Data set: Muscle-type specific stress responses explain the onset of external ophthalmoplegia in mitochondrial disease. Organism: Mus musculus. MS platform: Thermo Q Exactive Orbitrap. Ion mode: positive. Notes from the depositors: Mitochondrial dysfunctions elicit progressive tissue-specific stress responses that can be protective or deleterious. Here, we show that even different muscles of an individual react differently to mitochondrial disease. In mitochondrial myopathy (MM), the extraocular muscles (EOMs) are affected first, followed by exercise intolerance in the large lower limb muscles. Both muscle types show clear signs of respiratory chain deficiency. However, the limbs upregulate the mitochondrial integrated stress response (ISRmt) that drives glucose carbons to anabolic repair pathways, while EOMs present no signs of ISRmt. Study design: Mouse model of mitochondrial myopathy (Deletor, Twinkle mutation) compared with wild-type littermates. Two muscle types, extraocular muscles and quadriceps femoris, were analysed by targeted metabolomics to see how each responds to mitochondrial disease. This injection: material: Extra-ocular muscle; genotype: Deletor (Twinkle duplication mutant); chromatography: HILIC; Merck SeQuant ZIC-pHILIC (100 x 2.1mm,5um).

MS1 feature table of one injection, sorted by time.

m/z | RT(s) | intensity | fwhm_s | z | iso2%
107.085 | 166 | 3.0e5 | 7 | - | -
254.138 | 166 | 2.9e5 | 7 | - | -
356.183 | 167 | 1.8e6 | 7 | - | -
358.207 | 167 | 1.7e6 | 6 | - | -
59.049 | 167 | 1.5e6 | 5 | - | -
193.157 | 167 | 1.5e6 | 6 | - | -
156.102 | 167 | 1.1e6 | 10 | - | -
143.107 | 167 | 1.1e6 | 10 | - | -
296.170 | 167 | 1.1e6 | 7 | - | -
220.154 | 167 | 8.9e5 | 7 | - | -
361.196 | 167 | 8.3e5 | 7 | - | -
247.117 | 167 | 8.0e5 | 7 | - | -
144.102 | 167 | 7.5e5 | 26 | - | -
154.081 | 167 | 6.7e5 | 6 | - | -
211.144 | 167 | 6.4e5 | 17 | - | -
125.096 | 167 | 6.4e5 | 28 | - | -
178.086 | 167 | 6.3e5 | 6 | - | -
182.081 | 167 | 6.1e5 | 15 | - | -
264.144 | 167 | 5.5e5 | 8 | - | -
314.232 | 167 | 5.0e5 | 6 | - | -
186.185 | 167 | 4.5e5 | 6 | - | -
179.070 | 167 | 4.5e5 | 13 | - | -
294.154 | 167 | 4.3e5 | 7 | - | -
275.149 | 167 | 4.2e5 | 28 | - | -
116.071 | 167 | 4.2e5 | 57 | - | -
103.039 | 167 | 3.7e5 | 8 | - | -
138.128 | 167 | 3.0e5 | 9 | - | -
441.332 | 167 | 2.5e5 | 8 | - | -
288.217 | 168 | 1.9e6 | 7 | - | -
210.112 | 168 | 1.8e6 | 6 | - | -
207.123 | 168 | 1.8e6 | 6 | - | -
166.086 | 168 | 1.8e6 | 6 | - | -
290.232 | 168 | 1.6e6 | 6 | - | -
224.149 | 168 | 1.4e6 | 6 | - | -
123.080 | 168 | 1.4e6 | 7 | - | -
81.070 | 168 | 1.3e6 | 6 | - | -
200.128 | 168 | 1.3e6 | 7 | - | -
548.202 | 168 | 1.1e6 | 5 | - | -
168.102 | 168 | 1.1e6 | 9 | - | -
229.155 | 168 | 1.1e6 | 8 | - | -
215.139 | 168 | 1.1e6 | 6 | - | -
152.128 | 168 | 1.0e6 | 8 | - | -
336.165 | 168 | 1.0e6 | 6 | - | -
184.133 | 168 | 9.7e5 | 21 | - | -
332.243 | 168 | 9.2e5 | 6 | - | -
95.085 | 168 | 8.7e5 | 20 | - | -
152.071 | 168 | 8.4e5 | 6 | - | -
145.086 | 168 | 8.2e5 | 7 | - | -
215.091 | 168 | 7.9e5 | 10 | - | -
210.149 | 168 | 7.6e5 | 44 | - | -
116.107 | 168 | 7.4e5 | 31 | - | -
240.180 | 168 | 7.3e5 | 5 | - | -
131.070 | 168 | 7.3e5 | 12 | - | -
205.107 | 168 | 6.8e5 | 14 | - | -
238.128 | 168 | 5.8e5 | 7 | - | -
185.092 | 168 | 5.5e5 | 6 | - | -
185.128 | 168 | 5.3e5 | 9 | - | -
129.055 | 168 | 5.2e5 | 8 | - | -
297.154 | 168 | 5.0e5 | 5 | - | -
378.071 | 168 | 4.9e5 | 7 | - | -
154.123 | 168 | 4.7e5 | 14 | - | -
154.086 | 168 | 4.5e5 | 7 | - | -
328.152 | 168 | 4.4e5 | 5 | - | -
198.112 | 168 | 4.4e5 | 12 | - | -
184.097 | 168 | 4.2e5 | 5 | - | -
228.123 | 168 | 3.8e5 | 10 | - | -
312.202 | 168 | 3.7e5 | 8 | - | -
206.139 | 168 | 3.3e5 | 17 | - | -
163.096 | 168 | 3.2e5 | 12 | - | -
218.102 | 168 | 3.0e5 | 14 | - | -
71.049 | 168 | 2.6e5 | 14 | - | -
137.060 | 170 | 1.8e6 | 6 | - | -
74.060 | 170 | 1.7e6 | 26 | - | -
129.091 | 170 | 1.6e6 | 13 | - | -
174.113 | 170 | 1.3e6 | 27 | - | -
124.076 | 170 | 1.0e6 | 16 | - | -
172.097 | 170 | 6.6e5 | 14 | - | -
143.070 | 170 | 6.2e5 | 16 | - | -
366.167 | 170 | 5.3e5 | 5 | - | -
304.212 | 170 | 5.1e5 | 6 | - | -
251.149 | 170 | 5.0e5 | 14 | - | -
188.092 | 170 | 4.7e5 | 17 | - | -
206.085 | 170 | 4.5e5 | 5 | - | -
175.096 | 170 | 4.4e5 | 27 | - | -
128.071 | 170 | 4.3e5 | 8 | - | -
440.204 | 170 | 4.1e5 | 6 | - | -
111.080 | 170 | 4.0e5 | 27 | - | -
93.055 | 171 | 7.4e5 | 15 | - | -
180.069 | 171 | 3.4e5 | 10 | - | -
148.043 | 172 | 3.4e5 | 7 | - | -
148.060 | 173 | 4.3e5 | 22 | - | -
248.222 | 173 | 2.9e5 | 9 | - | -
100.076 | 174 | 1.9e6 | 20 | - | -
102.091 | 174 | 1.0e6 | 31 | - | -
176.092 | 174 | 7.1e5 | 15 | - | -
86.060 | 174 | 4.4e5 | 44 | - | -
205.143 | 174 | 2.7e5 | 43 | - | -
158.081 | 174 | 2.6e5 | 21 | - | -
123.057 | 174 | 2.4e5 | 10 | - | -
134.081 | 174 | 2.0e5 | 22 | - | -
75.044 | 174 | 1.9e5 | 21 | - | -
218.175 | 174 | 1.6e5 | 25 | - | -
82.065 | 175 | 3.4e5 | 23 | - | -
194.085 | 177 | 1.2e6 | 34 | - | -
88.076 | 177 | 1.1e6 | 6 | - | -
322.141 | 177 | 6.7e5 | 17 | - | -
138.066 | 177 | 5.8e5 | 29 | - | -
160.076 | 177 | 3.8e5 | 35 | - | -
141.055 | 177 | 3.1e5 | 19 | - | -
144.066 | 177 | 2.4e5 | 23 | - | -
105.074 | 177 | 1.9e5 | 33 | - | -
234.170 | 177 | 1.8e5 | 10 | - | -
159.065 | 178 | 4.5e5 | 17 | - | -
401.177 | 178 | 4.1e5 | 15 | - | -
60.045 | 178 | 3.0e5 | 17 | - | -
132.077 | 178 | 2.6e5 | 12 | - | -
110.096 | 178 | 2.4e5 | 28 | - | -
162.091 | 178 | 2.0e5 | 14 | - | -
320.096 | 178 | 1.9e5 | 12 | - | -
200.057 | 178 | 1.6e5 | 34 | - | -
343.172 | 179 | 1.4e6 | 13 | 1 | -
72.081 | 179 | 4.4e5 | 43 | - | -
239.079 | 179 | 1.8e5 | 19 | - | -
257.134 | 179 | 1.7e5 | 14 | - | -
59.073 | 179 | 1.5e5 | 32 | - | -
158.154 | 180 | 4.8e5 | 52 | - | -
113.107 | 180 | 2.2e5 | 26 | - | -
218.197 | 180 | 2.0e5 | 13 | - | -
342.264 | 180 | 1.6e5 | 10 | - | -
138.055 | 180 | 1.6e5 | 10 | - | -
115.075 | 180 | 1.4e5 | 9 | - | -
115.123 | 180 | 1.4e5 | 37 | - | -
182.165 | 180 | 1.3e5 | 36 | - | -
59.061 | 181 | 1.6e6 | 35 | - | -
226.084 | 181 | 1.4e6 | 35 | 1 | -
110.060 | 181 | 5.7e5 | 35 | - | -
99.044 | 181 | 2.6e5 | 41 | - | -
248.141 | 181 | 2.4e5 | 15 | - | -
336.157 | 181 | 2.0e5 | 9 | - | -
742.498 | 181 | 1.9e5 | 20 | - | -
361.197 | 181 | 1.7e5 | 18 | - | -
248.249 | 181 | 1.6e5 | 13 | - | -
204.196 | 181 | 1.3e5 | 7 | - | -
330.300 | 181 | 1.2e5 | 8 | - | -
125.060 | 181 | 9.9e4 | 9 | - | -
171.117 | 181 | 9.3e4 | 12 | - | -
114.066 | 182 | 1.6e6 | 175 | - | -
199.056 | 182 | 7.8e5 | 39 | - | -
232.227 | 182 | 3.9e5 | 34 | - | -
199.073 | 182 | 1.8e5 | 9 | - | -
145.097 | 182 | 1.5e5 | 32 | - | -
211.169 | 182 | 1.0e5 | 7 | - | -
192.152 | 184 | 7.8e5 | 5 | - | -
139.018 | 184 | 3.2e5 | 33 | - | -
186.185 | 184 | 1.7e5 | 28 | - | -
195.088 | 184 | 1.4e5 | 33 | - | -
217.155 | 184 | 1.1e5 | 16 | - | -
224.128 | 185 | 1.2e6 | 54 | 1 | -
150.113 | 185 | 4.7e5 | 36 | - | -
97.991 | 185 | 2.2e5 | 19 | - | -
294.155 | 185 | 1.2e5 | 10 | - | -
112.087 | 186 | 6.9e5 | 39 | - | -
250.051 | 186 | 6.2e5 | 47 | - | -
118.082 | 186 | 1.9e5 | 13 | - | -
90.091 | 186 | 1.8e5 | 34 | - | -
209.068 | 186 | 1.4e5 | 19 | - | -
154.081 | 186 | 1.3e5 | 11 | - | -
247.117 | 186 | 1.3e5 | 12 | - | -
139.050 | 186 | 1.1e5 | 13 | - | -
111.092 | 186 | 1.0e5 | 16 | - | -
137.046 | 186 | 9.9e4 | 16 | - | -
218.196 | 187 | 1.9e5 | 15 | - | -
145.122 | 187 | 1.1e5 | 7 | - | -
164.092 | 188 | 1.9e5 | 21 | - | -
99.092 | 188 | 1.6e5 | 19 | - | -
132.066 | 188 | 1.1e5 | 9 | - | -
218.245 | 188 | 8.8e4 | 7 | - | -
213.098 | 189 | 6.4e5 | 48 | - | -
222.134 | 189 | 1.1e5 | 7 | - | -
164.067 | 189 | 1.1e5 | 22 | - | -
119.083 | 189 | 9.9e4 | 14 | - | -
229.143 | 189 | 8.4e4 | 11 | - | -
100.112 | 189 | 7.8e4 | 12 | - | -
234.077 | 191 | 5.0e5 | 47 | - | -
201.112 | 191 | 4.0e5 | 6 | - | -
219.209 | 191 | 2.8e5 | 22 | - | -
358.207 | 191 | 2.1e5 | 20 | - | -
242.100 | 191 | 1.6e5 | 11 | - | -
221.138 | 191 | 1.2e5 | 16 | - | -
312.201 | 191 | 9.6e4 | 15 | - | -
123.040 | 192 | 2.5e5 | 28 | - | -
188.164 | 192 | 1.1e5 | 21 | - | -
334.186 | 192 | 9.8e4 | 6 | - | -
152.079 | 192 | 7.9e4 | 9 | - | -
95.060 | 193 | 1.4e5 | 57 | - | -
197.154 | 193 | 1.1e5 | 27 | - | -
64.016 | 193 | 9.8e4 | 42 | - | -
235.154 | 193 | 9.6e4 | 46 | - | -
115.070 | 193 | 8.4e4 | 11 | - | -
118.082 | 194 | 1.3e5 | 34 | - | -
229.107 | 194 | 8.5e4 | 12 | - | -
316.175 | 194 | 8.3e4 | 11 | - | -
166.107 | 195 | 2.8e5 | 62 | - | -
109.065 | 195 | 1.1e5 | 22 | - | -
214.091 | 196 | 5.2e5 | 50 | - | -
136.022 | 196 | 4.9e5 | 152 | - | -
123.050 | 196 | 2.7e5 | 8 | - | -
402.212 | 196 | 2.6e5 | 21 | - | -
149.081 | 196 | 1.8e5 | 62 | - | -
118.090 | 196 | 1.8e5 | 9 | - | -
205.127 | 196 | 1.6e5 | 18 | - | -
118.082 | 196 | 1.5e5 | 7 | - | -
211.152 | 196 | 1.4e5 | 14 | - | -
314.232 | 196 | 1.3e5 | 20 | - | -
119.084 | 196 | 1.2e5 | 8 | - | -
280.139 | 196 | 1.0e5 | 20 | - | -
218.200 | 198 | 1.1e6 | 27 | - | -
218.226 | 198 | 3.5e5 | 28 | - | -
176.164 | 198 | 2.9e5 | 18 | - | -
188.100 | 198 | 2.2e5 | 14 | - | -
181.017 | 198 | 1.7e5 | 16 | - | -
218.124 | 198 | 1.7e5 | 26 | - | -
136.062 | 198 | 1.6e5 | 29 | - | -
182.048 | 198 | 9.4e4 | 13 | - | -
201.204 | 198 | 9.3e4 | 8 | - | -
179.091 | 198 | 9.1e4 | 32 | - | -
254.159 | 198 | 8.7e4 | 13 | - | -
162.058 | 199 | 3.5e5 | 44 | - | -
218.243 | 199 | 2.1e5 | 13 | - | -
130.050 | 199 | 1.8e5 | 33 | - | -
193.110 | 199 | 1.6e5 | 20 | - | -
140.143 | 199 | 1.1e5 | 59 | - | -
105.091 | 199 | 7.8e4 | 12 | - | -
218.222 | 200 | 1.1e6 | 15 | - | -
218.197 | 200 | 5.4e5 | 19 | - | -
123.061 | 200 | 3.7e5 | 35 | - | -
218.191 | 200 | 1.6e5 | 12 | - | -
378.071 | 201 | 3.3e5 | 14 | - | -
139.123 | 201 | 2.7e5 | 36 | - | -
361.044 | 201 | 1.8e5 | 18 | - | -
183.030 | 202 | 2.5e5 | 35 | - | -
212.059 | 202 | 1.3e5 | 20 | - | -
124.097 | 202 | 1.2e5 | 35 | - | -
161.117 | 202 | 1.0e5 | 18 | - | -
237.133 | 202 | 8.5e4 | 8 | - | -
59.061 | 204 | 1.3e6 | 21 | - | -
200.201 | 204 | 5.5e5 | 39 | - | -
74.060 | 204 | 4.5e5 | 13 | - | -
303.074 | 204 | 4.2e5 | 19 | - | -
248.222 | 204 | 3.7e5 | 25 | - | -
75.100 | 204 | 3.4e5 | 66 | - | -
227.175 | 204 | 1.2e5 | 21 | - | -
73.016 | 204 | 1.0e5 | 41 | - | -
98.984 | 204 | 9.8e4 | 9 | - | -
199.037 | 204 | 9.6e4 | 13 | - | -
196.133 | 204 | 8.4e4 | 13 | - | -
218.220 | 205 | 1.1e6 | 14 | - | -
219.209 | 205 | 6.4e5 | 19 | - | -
218.296 | 205 | 2.1e5 | 44 | - | -
328.152 | 205 | 1.2e5 | 36 | - | -
217.084 | 205 | 1.2e5 | 20 | - | -
192.069 | 205 | 1.0e5 | 45 | - | -
132.077 | 205 | 9.4e4 | 14 | - | -
199.169 | 205 | 8.9e4 | 30 | - | -
311.181 | 205 | 8.8e4 | 13 | - | -
133.086 | 206 | 7.7e5 | 18 | - | -
153.101 | 206 | 1.2e5 | 7 | - | -
270.097 | 206 | 1.2e5 | 46 | - | -
163.075 | 206 | 1.1e5 | 36 | - | -
265.069 | 206 | 9.7e4 | 18 | - | -
199.180 | 206 | 8.4e4 | 13 | - | -
143.082 | 207 | 1.4e5 | 61 | - | -
244.154 | 207 | 1.1e5 | 21 | - | -
123.068 | 207 | 1.1e5 | 21 | - | -
115.075 | 207 | 9.6e4 | 19 | - | -
195.076 | 208 | 2.0e5 | 14 | - | -
304.175 | 208 | 1.1e5 | 32 | - | -
218.229 | 209 | 1.9e5 | 11 | - | -
105.055 | 209 | 9.4e4 | 12 | - | -
250.128 | 209 | 9.4e4 | 18 | - | -
113.060 | 209 | 8.5e4 | 23 | - | -
123.050 | 211 | 5.3e5 | 16 | - | -
154.050 | 211 | 1.0e5 | 15 | - | -
174.185 | 211 | 9.4e4 | 32 | - | -
142.159 | 211 | 8.7e4 | 13 | - | -
123.062 | 212 | 2.9e5 | 6 | - | -
114.055 | 212 | 1.2e5 | 28 | - | -
123.070 | 212 | 1.1e5 | 8 | - | -
218.245 | 212 | 8.9e4 | 19 | - | -
316.175 | 212 | 8.3e4 | 8 | - | -
137.071 | 212 | 8.1e4 | 12 | - | -
243.088 | 213 | 3.2e5 | 36 | - | -
218.190 | 213 | 1.1e5 | 13 | - | -
261.073 | 213 | 9.7e4 | 18 | - | -
218.299 | 214 | 1.1e5 | 12 | - | -
62.060 | 214 | 9.9e4 | 23 | - | -
222.102 | 214 | 9.0e4 | 7 | - | -
123.064 | 215 | 1.3e5 | 22 | - | -
218.194 | 215 | 1.0e5 | 6 | - | -
123.047 | 216 | 1.3e5 | 29 | - | -
78.034 | 216 | 9.2e4 | 27 | - | -
123.059 | 218 | 6.7e5 | 32 | - | -
186.185 | 218 | 8.7e4 | 26 | - | -
148.097 | 219 | 1.5e6 | 18 | - | -
204.196 | 219 | 3.0e5 | 34 | - | -
245.099 | 219 | 2.5e5 | 30 | - | -
82.053 | 221 | 1.3e6 | 99 | - | -
58.065 | 221 | 2.3e5 | 12 | - | -
123.020 | 221 | 1.5e5 | 16 | - | -
106.029 | 221 | 9.6e4 | 27 | - | -
96.044 | 222 | 5.2e5 | 36 | - | -
131.090 | 222 | 1.4e5 | 38 | - | -
123.070 | 222 | 1.1e5 | 23 | - | -
131.162 | 222 | 1.1e5 | 52 | - | -
277.095 | 222 | 9.6e4 | 27 | - | -
59.061 | 225 | 8.7e5 | 14 | - | -
196.170 | 225 | 5.8e5 | 39 | 1 | -
419.315 | 225 | 2.3e5 | 38 | - | -
83.056 | 225 | 8.3e4 | 18 | - | -
327.008 | 226 | 4.4e5 | 68 | - | -
249.063 | 226 | 1.7e5 | 19 | - | -
195.088 | 226 | 8.4e4 | 14 | - | -
62.060 | 226 | 8.3e4 | 6 | - | -
228.232 | 227 | 1.8e5 | 9 | - | -
408.209 | 227 | 9.1e4 | 25 | - | -
72.044 | 227 | 7.8e4 | 20 | - | -
329.005 | 228 | 4.1e5 | 66 | - | -
211.133 | 228 | 1.3e5 | 27 | - | -
203.176 | 228 | 1.2e5 | 25 | - | -
132.077 | 228 | 1.0e5 | 15 | - | -
209.117 | 228 | 9.2e4 | 12 | - | -
141.113 | 228 | 8.3e4 | 26 | - | -
150.091 | 228 | 7.7e4 | 12 | - | -
273.189 | 229 | 9.6e5 | 35 | - | -
204.187 | 229 | 3.2e5 | 15 | - | -
264.124 | 229 | 1.7e5 | 14 | - | -
371.315 | 230 | 1.6e5 | 62 | - | -
229.071 | 230 | 1.3e5 | 20 | - | -
123.042 | 230 | 1.1e5 | 32 | - | -
332.185 | 230 | 1.1e5 | 36 | - | -
274.165 | 230 | 9.4e4 | 16 | - | -
247.204 | 230 | 9.0e4 | 15 | - | -
283.154 | 230 | 8.5e4 | 12 | - | -
69.047 | 232 | 1.9e5 | 7 | - | -
149.100 | 232 | 1.4e5 | 21 | - | -
342.202 | 232 | 7.9e4 | 15 | - | -
391.284 | 233 | 1.8e5 | 34 | - | -
256.165 | 233 | 1.7e5 | 8 | - | -
79.042 | 233 | 1.5e5 | 29 | - | -
131.081 | 233 | 1.3e5 | 48 | - | -
316.175 | 233 | 9.2e4 | 16 | - | -
123.051 | 234 | 5.2e5 | 15 | - | -
313.176 | 234 | 1.6e5 | 18 | - | -
400.244 | 234 | 1.4e5 | 9 | - | -
239.128 | 234 | 1.4e5 | 39 | - | -
288.253 | 234 | 1.2e5 | 29 | - | -
180.159 | 234 | 9.2e4 | 11 | - | -
384.295 | 234 | 9.2e4 | 5 | - | -
144.982 | 235 | 1.4e6 | 11 | - | -
244.263 | 235 | 9.7e5 | 19 | - | -
146.980 | 235 | 5.7e5 | 11 | - | -
193.134 | 235 | 2.5e5 | 33 | - | -
345.238 | 235 | 1.4e5 | 7 | - | -
284.197 | 235 | 1.1e5 | 13 | - | -
189.149 | 235 | 1.0e5 | 19 | - | -
361.186 | 235 | 9.7e4 | 15 | - | -
104.107 | 236 | 5.2e5 | 20 | - | -
146.081 | 236 | 4.6e5 | 34 | - | -
89.071 | 236 | 2.1e5 | 33 | - | -
190.180 | 238 | 6.2e5 | 6 | - | -
214.252 | 238 | 4.4e5 | 7 | - | -
202.199 | 239 | 1.7e6 | 5 | - | -
155.070 | 239 | 8.1e5 | 7 | - | -
124.087 | 239 | 6.0e5 | 15 | - | -
223.118 | 240 | 2.0e6 | 5 | - | -
298.097 | 240 | 1.8e6 | 6 | - | -
188.128 | 240 | 1.7e6 | 6 | - | -
253.128 | 240 | 1.6e6 | 6 | - | -
229.155 | 240 | 1.4e6 | 6 | - | -
531.296 | 240 | 1.3e6 | 5 | - | -
186.112 | 240 | 1.2e6 | 7 | - | -
157.097 | 240 | 1.0e6 | 6 | - | -
173.081 | 240 | 9.6e5 | 7 | - | -
439.329 | 240 | 8.0e5 | 5 | - | -
240.144 | 240 | 8.0e5 | 6 | - | -
215.139 | 240 | 7.9e5 | 7 | - | -
148.043 | 240 | 7.3e5 | 6 | - | -
344.260 | 240 | 7.1e5 | 5 | - | -
146.118 | 240 | 6.7e5 | 9 | - | -
402.212 | 240 | 6.2e5 | 7 | - | -
288.217 | 240 | 5.6e5 | 7 | - | -
298.347 | 240 | 5.2e5 | 13 | - | -
57.069 | 240 | 4.9e5 | 9 | - | -
59.049 | 240 | 4.6e5 | 8 | - | -
138.091 | 240 | 4.3e5 | 8 | - | -
137.060 | 240 | 4.2e5 | 6 | - | -
186.149 | 241 | 1.9e6 | 5 | - | -
57.070 | 241 | 1.4e6 | 7 | - | -
124.052 | 241 | 1.2e6 | 6 | - | -
201.874 | 241 | 8.8e5 | 7 | - | -
